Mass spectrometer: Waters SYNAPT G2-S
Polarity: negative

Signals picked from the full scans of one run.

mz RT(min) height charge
154.949 17.06 2.1e2 -
116.973 17.07 2.0e2 -
283.266 17.09 4.9e2 -
82.954 17.10 2.0e2 -
183.068 17.10 1.9e2 -
255.234 17.12 3.2e2 -
172.959 17.15 2.7e2 -
82.955 17.16 2.0e2 -
255.232 17.24 3.5e2 -
283.264 17.26 4.0e2 -
116.972 17.29 1.8e2 -
218.006 17.30 2.2e2 -
154.947 17.30 1.9e2 -
283.266 17.32 4.0e2 -
154.948 17.37 1.8e2 -
218.007 17.38 2.0e2 -
232.923 17.44 2.6e2 -
116.972 17.45 1.9e2 -
82.954 17.47 2.6e2 -
141.017 17.50 4.0e2 -
283.263 17.52 4.7e2 -
154.946 17.53 1.8e2 -
201.025 17.53 1.8e2 -
172.958 17.55 2.4e2 -
255.232 17.58 3.1e2 -
172.958 17.62 2.4e2 -
141.016 17.65 3.7e2 -
218.006 17.66 2.8e2 -
255.233 17.71 2.6e2 -
59.014 17.72 1.9e2 -
141.016 17.73 3.5e2 -
82.954 17.74 2.3e2 -
172.958 17.74 2.2e2 -
255.233 17.87 5.2e2 -
154.948 17.88 1.9e2 -
141.018 17.92 3.7e2 -
59.014 17.94 2.1e2 -
255.235 18.03 2.8e2 -
183.068 18.04 2.2e2 -
154.948 18.05 2.3e2 -
255.234 18.10 3.3e2 -
59.014 18.10 3.1e2 -
116.973 18.14 2.3e2 -
82.955 18.16 2.4e2 -
283.266 18.17 3.8e2 1
172.958 18.19 2.7e2 -
154.948 18.24 1.8e2 -
283.265 18.32 4.6e2 -
232.924 18.40 2.0e2 -
223.030 18.42 1.9e2 -
172.958 18.43 2.6e2 -
141.017 18.43 3.9e2 -
255.232 18.48 2.1e2 -
255.235 18.50 2.4e2 -
141.017 18.56 3.4e2 -
255.233 18.60 3.2e2 -
218.008 18.60 2.4e2 -
59.014 18.62 1.8e2 -
82.954 18.64 1.8e2 -
154.948 18.65 2.4e2 -
283.265 18.65 4.3e2 -
255.230 18.65 1.8e2 -
255.236 18.68 2.0e2 -
116.973 18.69 2.1e2 -
172.958 18.70 2.2e2 -
255.233 18.70 2.8e2 -
232.926 18.76 1.8e2 -
172.958 18.77 2.7e2 -
154.948 18.77 3.0e2 -
116.972 18.80 2.4e2 -
141.017 18.90 4.6e2 -
172.958 18.94 2.5e2 -
154.947 18.98 2.4e2 -
218.008 19.05 1.9e2 -
116.972 19.05 1.8e2 -
141.017 19.05 4.1e2 -
283.265 19.09 5.3e2 -
255.233 19.11 3.2e2 -
172.958 19.11 2.7e2 -
145.051 19.19 2.0e2 -
82.954 19.19 2.1e2 -
255.231 19.20 2.9e2 -
232.975 19.23 2.5e2 -
116.973 19.25 2.4e2 -
255.233 19.26 3.5e2 -
232.977 19.27 2.2e2 -
255.234 19.31 3.8e2 -
218.007 19.31 3.3e2 -
172.958 19.36 2.1e2 -
141.017 19.38 2.9e2 -
232.925 19.52 2.0e2 -
154.947 19.54 1.8e2 -
183.067 19.57 1.9e2 -
283.264 19.59 4.9e2 -
255.233 19.59 3.5e2 -
141.017 19.59 3.7e2 -
154.947 19.63 2.0e2 -
172.958 19.67 2.4e2 -
232.925 19.67 1.9e2 -
82.954 19.76 2.2e2 -
